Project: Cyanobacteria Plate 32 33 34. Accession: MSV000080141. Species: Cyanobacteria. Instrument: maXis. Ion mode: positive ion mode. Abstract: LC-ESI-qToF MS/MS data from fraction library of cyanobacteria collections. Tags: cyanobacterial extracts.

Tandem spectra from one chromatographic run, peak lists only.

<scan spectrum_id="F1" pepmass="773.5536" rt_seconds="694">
<msms>
<ion mz="121.0638" intensity="27"/>
<ion mz="124.0884" intensity="16"/>
<ion mz="143.1079" intensity="15"/>
<ion mz="233.1809" intensity="17"/>
<ion mz="281.2467" intensity="49"/>
<ion mz="282.2491" intensity="53"/>
<ion mz="283.2587" intensity="15"/>
<ion mz="331.8655" intensity="15"/>
<ion mz="446.2832" intensity="23"/>
<ion mz="477.2962" intensity="15"/>
<ion mz="533.3458" intensity="16"/>
<ion mz="546.3571" intensity="15"/>
<ion mz="555.3593" intensity="17"/>
<ion mz="569.3679" intensity="16"/>
<ion mz="591.3867" intensity="18"/>
<ion mz="620.4110" intensity="22"/>
<ion mz="648.4275" intensity="16"/>
<ion mz="709.4727" intensity="20"/>
<ion mz="769.5986" intensity="34"/>
<ion mz="770.6111" intensity="19"/>
<ion mz="771.5274" intensity="27"/>
<ion mz="773.5545" intensity="1000"/>
</msms>
</scan>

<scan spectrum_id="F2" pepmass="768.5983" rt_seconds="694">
<msms>
<ion mz="147.0796" intensity="56"/>
<ion mz="165.0940" intensity="42"/>
<ion mz="233.1912" intensity="63"/>
<ion mz="244.1253" intensity="45"/>
<ion mz="244.1688" intensity="67"/>
<ion mz="266.1790" intensity="54"/>
<ion mz="277.2148" intensity="80"/>
<ion mz="281.1801" intensity="54"/>
<ion mz="281.2484" intensity="1000"/>
<ion mz="282.2529" intensity="240"/>
<ion mz="395.2508" intensity="49"/>
<ion mz="446.2778" intensity="48"/>
<ion mz="473.3117" intensity="46"/>
<ion mz="491.2997" intensity="68"/>
<ion mz="549.3502" intensity="47"/>
<ion mz="620.9267" intensity="45"/>
<ion mz="723.4923" intensity="42"/>
<ion mz="737.5050" intensity="42"/>
<ion mz="737.9769" intensity="49"/>
<ion mz="765.5236" intensity="49"/>
<ion mz="766.4830" intensity="50"/>
<ion mz="768.5981" intensity="581"/>
</msms>
</scan>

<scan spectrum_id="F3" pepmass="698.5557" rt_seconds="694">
<msms>
<ion mz="121.0634" intensity="50"/>
<ion mz="233.1916" intensity="80"/>
<ion mz="255.2326" intensity="1000"/>
<ion mz="256.2365" intensity="281"/>
<ion mz="277.2212" intensity="71"/>
<ion mz="447.2797" intensity="113"/>
<ion mz="698.5517" intensity="342"/>
</msms>
</scan>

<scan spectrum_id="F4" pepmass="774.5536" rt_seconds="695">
<msms>
<ion mz="115.0754" intensity="88"/>
<ion mz="139.0724" intensity="80"/>
<ion mz="161.1180" intensity="147"/>
<ion mz="175.1329" intensity="111"/>
<ion mz="231.1613" intensity="71"/>
<ion mz="331.2131" intensity="81"/>
<ion mz="409.2678" intensity="74"/>
<ion mz="482.3264" intensity="73"/>
<ion mz="504.8244" intensity="109"/>
<ion mz="510.3183" intensity="72"/>
<ion mz="533.8461" intensity="79"/>
<ion mz="563.3807" intensity="73"/>
<ion mz="583.3951" intensity="71"/>
<ion mz="597.3940" intensity="67"/>
<ion mz="598.3942" intensity="77"/>
<ion mz="627.4133" intensity="75"/>
<ion mz="649.9298" intensity="129"/>
<ion mz="737.5110" intensity="69"/>
<ion mz="767.5217" intensity="100"/>
<ion mz="770.5676" intensity="173"/>
<ion mz="771.5707" intensity="85"/>
<ion mz="774.5547" intensity="1000"/>
</msms>
</scan>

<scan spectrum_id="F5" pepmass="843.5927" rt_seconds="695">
<msms>
<ion mz="113.0596" intensity="62"/>
<ion mz="117.0922" intensity="89"/>
<ion mz="269.2495" intensity="64"/>
<ion mz="307.2638" intensity="93"/>
<ion mz="308.2672" intensity="64"/>
<ion mz="373.2327" intensity="60"/>
<ion mz="389.2472" intensity="78"/>
<ion mz="433.2743" intensity="70"/>
<ion mz="453.2893" intensity="58"/>
<ion mz="503.2413" intensity="91"/>
<ion mz="504.2382" intensity="84"/>
<ion mz="565.2426" intensity="57"/>
<ion mz="598.3881" intensity="93"/>
<ion mz="621.4152" intensity="68"/>
<ion mz="665.4464" intensity="108"/>
<ion mz="679.4627" intensity="67"/>
<ion mz="723.4962" intensity="73"/>
<ion mz="737.5001" intensity="81"/>
<ion mz="781.5386" intensity="68"/>
<ion mz="839.6376" intensity="89"/>
<ion mz="840.5628" intensity="82"/>
<ion mz="843.5963" intensity="1000"/>
</msms>
</scan>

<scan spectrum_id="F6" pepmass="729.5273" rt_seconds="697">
<msms>
<ion mz="161.1188" intensity="21"/>
<ion mz="175.1336" intensity="22"/>
<ion mz="281.2466" intensity="31"/>
<ion mz="282.2540" intensity="21"/>
<ion mz="389.2508" intensity="27"/>
<ion mz="402.2607" intensity="23"/>
<ion mz="460.3083" intensity="29"/>
<ion mz="495.5554" intensity="21"/>
<ion mz="547.3641" intensity="22"/>
<ion mz="607.4030" intensity="32"/>
<ion mz="621.4153" intensity="21"/>
<ion mz="651.4253" intensity="20"/>
<ion mz="685.4299" intensity="60"/>
<ion mz="686.4416" intensity="63"/>
<ion mz="709.4783" intensity="22"/>
<ion mz="725.5050" intensity="25"/>
<ion mz="725.5790" intensity="29"/>
<ion mz="726.5333" intensity="37"/>
<ion mz="727.4772" intensity="36"/>
<ion mz="727.5212" intensity="45"/>
<ion mz="727.9996" intensity="22"/>
<ion mz="729.5280" intensity="1000"/>
</msms>
</scan>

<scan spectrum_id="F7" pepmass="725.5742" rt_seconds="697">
<msms>
<ion mz="149.1001" intensity="36"/>
<ion mz="165.0919" intensity="42"/>
<ion mz="172.0985" intensity="36"/>
<ion mz="237.1654" intensity="51"/>
<ion mz="277.2192" intensity="37"/>
<ion mz="281.2478" intensity="1000"/>
<ion mz="282.2497" intensity="292"/>
<ion mz="335.2095" intensity="46"/>
<ion mz="494.5738" intensity="38"/>
<ion mz="503.3185" intensity="36"/>
<ion mz="505.3283" intensity="61"/>
<ion mz="540.3401" intensity="42"/>
<ion mz="563.3744" intensity="42"/>
<ion mz="605.4089" intensity="80"/>
<ion mz="619.4091" intensity="54"/>
<ion mz="685.4329" intensity="141"/>
<ion mz="686.4376" intensity="140"/>
<ion mz="722.5135" intensity="61"/>
<ion mz="722.5870" intensity="47"/>
<ion mz="723.4969" intensity="81"/>
<ion mz="723.5882" intensity="66"/>
<ion mz="725.5771" intensity="317"/>
</msms>
</scan>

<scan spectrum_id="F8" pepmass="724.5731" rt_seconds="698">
<msms>
<ion mz="99.0848" intensity="103"/>
<ion mz="103.0730" intensity="76"/>
<ion mz="121.0630" intensity="96"/>
<ion mz="139.1167" intensity="60"/>
<ion mz="233.1904" intensity="98"/>
<ion mz="241.1398" intensity="60"/>
<ion mz="243.1619" intensity="60"/>
<ion mz="277.2181" intensity="125"/>
<ion mz="281.2484" intensity="1000"/>
<ion mz="282.2542" intensity="202"/>
<ion mz="373.2287" intensity="117"/>
<ion mz="447.2936" intensity="101"/>
<ion mz="491.3120" intensity="72"/>
<ion mz="540.8563" intensity="61"/>
<ion mz="563.3745" intensity="66"/>
<ion mz="570.8813" intensity="82"/>
<ion mz="685.4376" intensity="358"/>
<ion mz="686.4329" intensity="151"/>
<ion mz="721.5126" intensity="94"/>
<ion mz="721.5607" intensity="97"/>
<ion mz="722.5103" intensity="131"/>
<ion mz="724.5722" intensity="649"/>
</msms>
</scan>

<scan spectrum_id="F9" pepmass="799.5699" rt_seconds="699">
<msms>
<ion mz="269.2482" intensity="22"/>
<ion mz="307.2631" intensity="61"/>
<ion mz="308.2656" intensity="20"/>
<ion mz="309.2688" intensity="13"/>
<ion mz="468.2841" intensity="14"/>
<ion mz="474.2912" intensity="15"/>
<ion mz="562.3705" intensity="17"/>
<ion mz="562.8783" intensity="14"/>
<ion mz="563.3673" intensity="16"/>
<ion mz="575.3780" intensity="16"/>
<ion mz="591.3699" intensity="13"/>
<ion mz="607.3966" intensity="16"/>
<ion mz="642.4259" intensity="13"/>
<ion mz="656.4276" intensity="13"/>
<ion mz="709.4681" intensity="26"/>
<ion mz="723.4939" intensity="19"/>
<ion mz="779.5186" intensity="13"/>
<ion mz="795.6157" intensity="28"/>
<ion mz="796.5397" intensity="20"/>
<ion mz="796.6159" intensity="22"/>
<ion mz="797.6130" intensity="16"/>
<ion mz="799.5702" intensity="1000"/>
</msms>
</scan>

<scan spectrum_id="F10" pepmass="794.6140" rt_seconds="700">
<msms>
<ion mz="97.0982" intensity="36"/>
<ion mz="109.1035" intensity="57"/>
<ion mz="133.0865" intensity="40"/>
<ion mz="137.1297" intensity="54"/>
<ion mz="147.0794" intensity="59"/>
<ion mz="209.1229" intensity="49"/>
<ion mz="233.1859" intensity="103"/>
<ion mz="241.1434" intensity="46"/>
<ion mz="243.1572" intensity="36"/>
<ion mz="277.2158" intensity="51"/>
<ion mz="278.2194" intensity="39"/>
<ion mz="291.2553" intensity="49"/>
<ion mz="307.2629" intensity="1000"/>
<ion mz="308.2670" intensity="136"/>
<ion mz="309.2729" intensity="37"/>
<ion mz="505.3317" intensity="50"/>
<ion mz="563.3640" intensity="43"/>
<ion mz="607.4119" intensity="45"/>
<ion mz="655.4097" intensity="40"/>
<ion mz="665.4435" intensity="44"/>
<ion mz="792.5710" intensity="40"/>
<ion mz="794.6125" intensity="608"/>
</msms>
</scan>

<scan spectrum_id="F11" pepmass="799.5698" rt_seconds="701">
<msms>
<ion mz="95.0872" intensity="17"/>
<ion mz="117.0914" intensity="21"/>
<ion mz="307.2613" intensity="32"/>
<ion mz="308.2662" intensity="42"/>
<ion mz="332.2169" intensity="16"/>
<ion mz="468.2980" intensity="20"/>
<ion mz="477.3112" intensity="17"/>
<ion mz="504.3261" intensity="29"/>
<ion mz="584.3803" intensity="16"/>
<ion mz="607.4000" intensity="17"/>
<ion mz="620.4396" intensity="19"/>
<ion mz="621.4182" intensity="24"/>
<ion mz="637.9505" intensity="17"/>
<ion mz="670.4315" intensity="16"/>
<ion mz="706.4766" intensity="21"/>
<ion mz="709.4713" intensity="19"/>
<ion mz="767.5143" intensity="30"/>
<ion mz="768.5199" intensity="16"/>
<ion mz="795.6162" intensity="28"/>
<ion mz="796.6230" intensity="37"/>
<ion mz="797.6041" intensity="21"/>
<ion mz="799.5717" intensity="1000"/>
</msms>
</scan>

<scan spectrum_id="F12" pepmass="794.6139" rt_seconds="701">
<msms>
<ion mz="121.1020" intensity="58"/>
<ion mz="161.1125" intensity="91"/>
<ion mz="163.1463" intensity="51"/>
<ion mz="233.1895" intensity="84"/>
<ion mz="277.2147" intensity="150"/>
<ion mz="307.2639" intensity="1000"/>
<ion mz="307.3037" intensity="93"/>
<ion mz="308.2664" intensity="152"/>
<ion mz="395.2524" intensity="62"/>
<ion mz="447.2926" intensity="51"/>
<ion mz="482.3080" intensity="68"/>
<ion mz="505.3253" intensity="57"/>
<ion mz="518.3376" intensity="86"/>
<ion mz="563.3682" intensity="53"/>
<ion mz="577.3682" intensity="68"/>
<ion mz="621.4135" intensity="91"/>
<ion mz="679.4557" intensity="53"/>
<ion mz="725.4830" intensity="53"/>
<ion mz="782.5227" intensity="67"/>
<ion mz="791.5202" intensity="54"/>
<ion mz="792.5696" intensity="73"/>
<ion mz="794.6096" intensity="573"/>
</msms>
</scan>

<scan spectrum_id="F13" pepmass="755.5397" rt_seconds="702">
<msms>
<ion mz="103.0757" intensity="43"/>
<ion mz="213.1516" intensity="34"/>
<ion mz="233.1777" intensity="38"/>
<ion mz="269.2466" intensity="159"/>
<ion mz="295.2109" intensity="46"/>
<ion mz="307.2621" intensity="42"/>
<ion mz="315.8828" intensity="41"/>
<ion mz="446.2835" intensity="35"/>
<ion mz="453.3027" intensity="42"/>
<ion mz="482.8148" intensity="43"/>
<ion mz="533.3402" intensity="36"/>
<ion mz="549.3667" intensity="39"/>
<ion mz="607.3954" intensity="36"/>
<ion mz="619.4082" intensity="37"/>
<ion mz="649.4192" intensity="34"/>
<ion mz="656.4415" intensity="34"/>
<ion mz="665.4484" intensity="37"/>
<ion mz="723.4818" intensity="42"/>
<ion mz="724.4838" intensity="42"/>
<ion mz="752.6083" intensity="53"/>
<ion mz="753.5505" intensity="43"/>
<ion mz="755.5403" intensity="1000"/>
</msms>
</scan>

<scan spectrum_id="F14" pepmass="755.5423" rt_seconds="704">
<msms>
<ion mz="117.0929" intensity="11"/>
<ion mz="233.1807" intensity="14"/>
<ion mz="269.2465" intensity="55"/>
<ion mz="307.2607" intensity="18"/>
<ion mz="308.2668" intensity="20"/>
<ion mz="344.2115" intensity="13"/>
<ion mz="433.2762" intensity="16"/>
<ion mz="446.3036" intensity="13"/>
<ion mz="475.3159" intensity="12"/>
<ion mz="505.3374" intensity="14"/>
<ion mz="518.8422" intensity="11"/>
<ion mz="549.3578" intensity="30"/>
<ion mz="569.3679" intensity="11"/>
<ion mz="589.3785" intensity="13"/>
<ion mz="642.4146" intensity="11"/>
<ion mz="649.4313" intensity="14"/>
<ion mz="665.4446" intensity="12"/>
<ion mz="710.4674" intensity="14"/>
<ion mz="751.5904" intensity="19"/>
<ion mz="752.5892" intensity="22"/>
<ion mz="753.5368" intensity="23"/>
<ion mz="755.5422" intensity="1000"/>
</msms>
</scan>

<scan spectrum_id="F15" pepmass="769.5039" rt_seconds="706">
<msms>
<ion mz="189.1049" intensity="81"/>
<ion mz="195.0000" intensity="74"/>
<ion mz="233.1715" intensity="78"/>
<ion mz="361.2207" intensity="92"/>
<ion mz="433.2756" intensity="125"/>
<ion mz="453.2767" intensity="78"/>
<ion mz="460.8115" intensity="82"/>
<ion mz="467.2755" intensity="260"/>
<ion mz="475.3094" intensity="85"/>
<ion mz="504.3220" intensity="92"/>
<ion mz="511.3323" intensity="81"/>
<ion mz="563.3759" intensity="82"/>
<ion mz="569.3726" intensity="89"/>
<ion mz="569.8785" intensity="82"/>
<ion mz="634.4349" intensity="79"/>
<ion mz="671.4449" intensity="78"/>
<ion mz="709.4734" intensity="121"/>
<ion mz="737.4901" intensity="86"/>
<ion mz="765.5235" intensity="83"/>
<ion mz="766.5397" intensity="115"/>
<ion mz="767.5268" intensity="73"/>
<ion mz="769.4991" intensity="1000"/>
</msms>
</scan>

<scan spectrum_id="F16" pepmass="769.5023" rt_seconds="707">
<msms>
<ion mz="173.1166" intensity="89"/>
<ion mz="186.1236" intensity="68"/>
<ion mz="195.0024" intensity="107"/>
<ion mz="281.2476" intensity="113"/>
<ion mz="282.2666" intensity="58"/>
<ion mz="324.2194" intensity="118"/>
<ion mz="351.2216" intensity="77"/>
<ion mz="431.7804" intensity="63"/>
<ion mz="465.2581" intensity="97"/>
<ion mz="467.2747" intensity="92"/>
<ion mz="484.3225" intensity="72"/>
<ion mz="504.3339" intensity="63"/>
<ion mz="569.3666" intensity="100"/>
<ion mz="593.3853" intensity="80"/>
<ion mz="598.3979" intensity="87"/>
<ion mz="606.4025" intensity="67"/>
<ion mz="620.4121" intensity="74"/>
<ion mz="665.4448" intensity="72"/>
<ion mz="713.9610" intensity="57"/>
<ion mz="765.5438" intensity="82"/>
<ion mz="767.5195" intensity="71"/>
<ion mz="769.5020" intensity="1000"/>
</msms>
</scan>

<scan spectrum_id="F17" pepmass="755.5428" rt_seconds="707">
<msms>
<ion mz="115.0752" intensity="76"/>
<ion mz="175.1321" intensity="71"/>
<ion mz="183.0925" intensity="70"/>
<ion mz="269.2500" intensity="92"/>
<ion mz="309.2710" intensity="64"/>
<ion mz="329.1514" intensity="91"/>
<ion mz="375.2470" intensity="97"/>
<ion mz="386.9613" intensity="54"/>
<ion mz="409.2682" intensity="72"/>
<ion mz="505.3313" intensity="78"/>
<ion mz="540.3612" intensity="72"/>
<ion mz="554.3669" intensity="83"/>
<ion mz="620.4075" intensity="70"/>
<ion mz="621.4255" intensity="80"/>
<ion mz="627.4149" intensity="51"/>
<ion mz="649.4339" intensity="66"/>
<ion mz="656.9309" intensity="55"/>
<ion mz="665.4449" intensity="70"/>
<ion mz="707.4681" intensity="82"/>
<ion mz="752.5208" intensity="86"/>
<ion mz="753.5156" intensity="61"/>
<ion mz="755.5414" intensity="1000"/>
</msms>
</scan>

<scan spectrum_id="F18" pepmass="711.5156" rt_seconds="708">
<msms>
<ion mz="117.0940" intensity="32"/>
<ion mz="268.1137" intensity="33"/>
<ion mz="269.2451" intensity="119"/>
<ion mz="273.1778" intensity="35"/>
<ion mz="293.1968" intensity="37"/>
<ion mz="307.2591" intensity="49"/>
<ion mz="453.2904" intensity="33"/>
<ion mz="505.3419" intensity="56"/>
<ion mz="526.3317" intensity="54"/>
<ion mz="604.4118" intensity="47"/>
<ion mz="665.4503" intensity="33"/>
<ion mz="708.5479" intensity="31"/>
<ion mz="711.5155" intensity="1000"/>
</msms>
</scan>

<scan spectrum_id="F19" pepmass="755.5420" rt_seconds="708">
<msms>
<ion mz="99.0807" intensity="83"/>
<ion mz="117.0894" intensity="61"/>
<ion mz="173.1151" intensity="58"/>
<ion mz="375.2367" intensity="76"/>
<ion mz="389.2500" intensity="72"/>
<ion mz="415.2617" intensity="69"/>
<ion mz="424.7773" intensity="58"/>
<ion mz="505.3292" intensity="83"/>
<ion mz="547.8681" intensity="62"/>
<ion mz="563.3715" intensity="75"/>
<ion mz="591.3721" intensity="88"/>
<ion mz="613.3932" intensity="69"/>
<ion mz="621.4307" intensity="59"/>
<ion mz="634.4205" intensity="65"/>
<ion mz="656.4300" intensity="72"/>
<ion mz="678.9534" intensity="70"/>
<ion mz="685.4578" intensity="56"/>
<ion mz="751.5372" intensity="58"/>
<ion mz="751.5973" intensity="63"/>
<ion mz="753.4896" intensity="78"/>
<ion mz="753.5316" intensity="172"/>
<ion mz="755.5422" intensity="1000"/>
</msms>
</scan>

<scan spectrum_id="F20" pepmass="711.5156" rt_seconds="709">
<msms>
<ion mz="233.8284" intensity="62"/>
<ion mz="269.2484" intensity="426"/>
<ion mz="307.2632" intensity="64"/>
<ion mz="316.2257" intensity="66"/>
<ion mz="332.2062" intensity="66"/>
<ion mz="447.2908" intensity="58"/>
<ion mz="517.3501" intensity="63"/>
<ion mz="576.8733" intensity="47"/>
<ion mz="591.3827" intensity="43"/>
<ion mz="607.4100" intensity="50"/>
<ion mz="621.4275" intensity="71"/>
<ion mz="708.4915" intensity="48"/>
<ion mz="709.4776" intensity="48"/>
<ion mz="709.5266" intensity="50"/>
<ion mz="711.5161" intensity="1000"/>
</msms>
</scan>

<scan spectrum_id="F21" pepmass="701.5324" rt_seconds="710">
<msms>
<ion mz="298.2821" intensity="50"/>
<ion mz="389.2422" intensity="58"/>
<ion mz="402.2557" intensity="52"/>
<ion mz="447.2712" intensity="620"/>
<ion mz="448.2751" intensity="149"/>
<ion mz="467.3257" intensity="77"/>
<ion mz="563.3780" intensity="104"/>
<ion mz="621.4177" intensity="122"/>
<ion mz="651.4291" intensity="70"/>
<ion mz="699.5256" intensity="58"/>
<ion mz="701.5320" intensity="1000"/>
</msms>
</scan>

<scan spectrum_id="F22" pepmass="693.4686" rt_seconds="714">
<msms>
<ion mz="141.0576" intensity="39"/>
<ion mz="163.0356" intensity="30"/>
<ion mz="187.1525" intensity="34"/>
<ion mz="391.2452" intensity="45"/>
<ion mz="392.2492" intensity="48"/>
<ion mz="393.2458" intensity="31"/>
<ion mz="460.3018" intensity="29"/>
<ion mz="465.2597" intensity="73"/>
<ion mz="466.2633" intensity="41"/>
<ion mz="563.3699" intensity="38"/>
<ion mz="606.9025" intensity="31"/>
<ion mz="621.4097" intensity="44"/>
<ion mz="649.4208" intensity="48"/>
<ion mz="665.4384" intensity="31"/>
<ion mz="690.4847" intensity="38"/>
<ion mz="691.5729" intensity="69"/>
<ion mz="691.7845" intensity="29"/>
<ion mz="693.4686" intensity="1000"/>
</msms>
</scan>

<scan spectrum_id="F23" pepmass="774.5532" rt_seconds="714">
<msms>
<ion mz="103.0734" intensity="38"/>
<ion mz="157.1252" intensity="45"/>
<ion mz="175.1317" intensity="32"/>
<ion mz="293.1902" intensity="30"/>
<ion mz="359.2238" intensity="28"/>
<ion mz="389.2476" intensity="33"/>
<ion mz="411.2523" intensity="33"/>
<ion mz="431.2839" intensity="36"/>
<ion mz="491.2972" intensity="1000"/>
<ion mz="492.2996" intensity="405"/>
<ion mz="493.3021" intensity="92"/>
<ion mz="549.3571" intensity="28"/>
<ion mz="554.3605" intensity="35"/>
<ion mz="607.3946" intensity="40"/>
<ion mz="613.4134" intensity="32"/>
<ion mz="648.9261" intensity="43"/>
<ion mz="652.4403" intensity="34"/>
<ion mz="665.4392" intensity="47"/>
<ion mz="677.4475" intensity="33"/>
<ion mz="679.4507" intensity="44"/>
<ion mz="764.5162" intensity="37"/>
<ion mz="774.5534" intensity="614"/>
</msms>
</scan>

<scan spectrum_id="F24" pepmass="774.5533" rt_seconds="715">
<msms>
<ion mz="214.0764" intensity="51"/>
<ion mz="238.8238" intensity="45"/>
<ion mz="431.2840" intensity="52"/>
<ion mz="446.2732" intensity="47"/>
<ion mz="475.2957" intensity="89"/>
<ion mz="482.8147" intensity="46"/>
<ion mz="491.2969" intensity="1000"/>
<ion mz="492.2972" intensity="414"/>
<ion mz="493.3031" intensity="63"/>
<ion mz="505.3403" intensity="55"/>
<ion mz="547.3525" intensity="48"/>
<ion mz="585.3817" intensity="56"/>
<ion mz="593.3847" intensity="66"/>
<ion mz="598.8936" intensity="56"/>
<ion mz="607.4160" intensity="55"/>
<ion mz="614.3959" intensity="47"/>
<ion mz="621.4158" intensity="51"/>
<ion mz="642.9332" intensity="76"/>
<ion mz="651.4247" intensity="51"/>
<ion mz="723.4929" intensity="62"/>
<ion mz="771.5530" intensity="49"/>
<ion mz="774.5546" intensity="790"/>
</msms>
</scan>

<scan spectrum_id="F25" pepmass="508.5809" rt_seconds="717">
<msms>
<ion mz="264.2665" intensity="71"/>
<ion mz="469.3771" intensity="50"/>
<ion mz="508.5807" intensity="1000"/>
</msms>
</scan>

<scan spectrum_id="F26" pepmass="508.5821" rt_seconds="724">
<msms>
<ion mz="469.3745" intensity="135"/>
<ion mz="470.3800" intensity="41"/>
<ion mz="508.5815" intensity="1000"/>
</msms>
</scan>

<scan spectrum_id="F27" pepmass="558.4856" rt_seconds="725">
<msms>
<ion mz="124.0896" intensity="44"/>
<ion mz="558.4851" intensity="1000"/>
</msms>
</scan>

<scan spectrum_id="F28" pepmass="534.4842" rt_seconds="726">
<msms>
<ion mz="105.0660" intensity="53"/>
<ion mz="119.0865" intensity="84"/>
<ion mz="122.0952" intensity="73"/>
<ion mz="250.2531" intensity="82"/>
<ion mz="262.2530" intensity="1000"/>
<ion mz="263.2571" intensity="127"/>
<ion mz="276.2648" intensity="70"/>
<ion mz="280.2631" intensity="261"/>
<ion mz="500.4788" intensity="195"/>
<ion mz="501.4957" intensity="46"/>
<ion mz="518.4913" intensity="843"/>
<ion mz="519.4934" intensity="257"/>
<ion mz="534.4859" intensity="476"/>
</msms>
</scan>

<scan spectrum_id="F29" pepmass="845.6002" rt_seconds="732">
<msms>
<ion mz="115.0763" intensity="98"/>
<ion mz="117.0903" intensity="101"/>
<ion mz="208.1302" intensity="85"/>
<ion mz="234.1753" intensity="91"/>
<ion mz="291.2175" intensity="71"/>
<ion mz="309.2748" intensity="95"/>
<ion mz="310.2815" intensity="68"/>
<ion mz="373.2560" intensity="86"/>
<ion mz="445.2671" intensity="79"/>
<ion mz="453.2882" intensity="84"/>
<ion mz="489.3298" intensity="85"/>
<ion mz="549.3635" intensity="93"/>
<ion mz="605.3892" intensity="83"/>
<ion mz="664.4498" intensity="85"/>
<ion mz="677.4611" intensity="85"/>
<ion mz="679.4603" intensity="82"/>
<ion mz="680.4565" intensity="101"/>
<ion mz="723.4654" intensity="97"/>
<ion mz="781.5302" intensity="115"/>
<ion mz="841.6748" intensity="72"/>
<ion mz="842.6647" intensity="166"/>
<ion mz="845.6121" intensity="1000"/>
</msms>
</scan>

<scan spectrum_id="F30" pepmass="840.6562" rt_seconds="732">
<msms>
<ion mz="115.0770" intensity="46"/>
<ion mz="147.0850" intensity="42"/>
<ion mz="233.1890" intensity="76"/>
<ion mz="277.2148" intensity="124"/>
<ion mz="309.2785" intensity="1000"/>
<ion mz="310.2813" intensity="359"/>
<ion mz="311.2909" intensity="56"/>
<ion mz="353.3015" intensity="36"/>
<ion mz="460.7822" intensity="43"/>
<ion mz="549.3685" intensity="41"/>
<ion mz="608.4039" intensity="58"/>
<ion mz="621.4286" intensity="50"/>
<ion mz="626.4150" intensity="38"/>
<ion mz="679.4568" intensity="33"/>
<ion mz="738.4944" intensity="36"/>
<ion mz="779.5226" intensity="41"/>
<ion mz="825.5466" intensity="40"/>
<ion mz="837.5782" intensity="38"/>
<ion mz="837.7071" intensity="40"/>
<ion mz="838.5554" intensity="38"/>
<ion mz="838.8095" intensity="34"/>
<ion mz="840.6534" intensity="491"/>
</msms>
</scan>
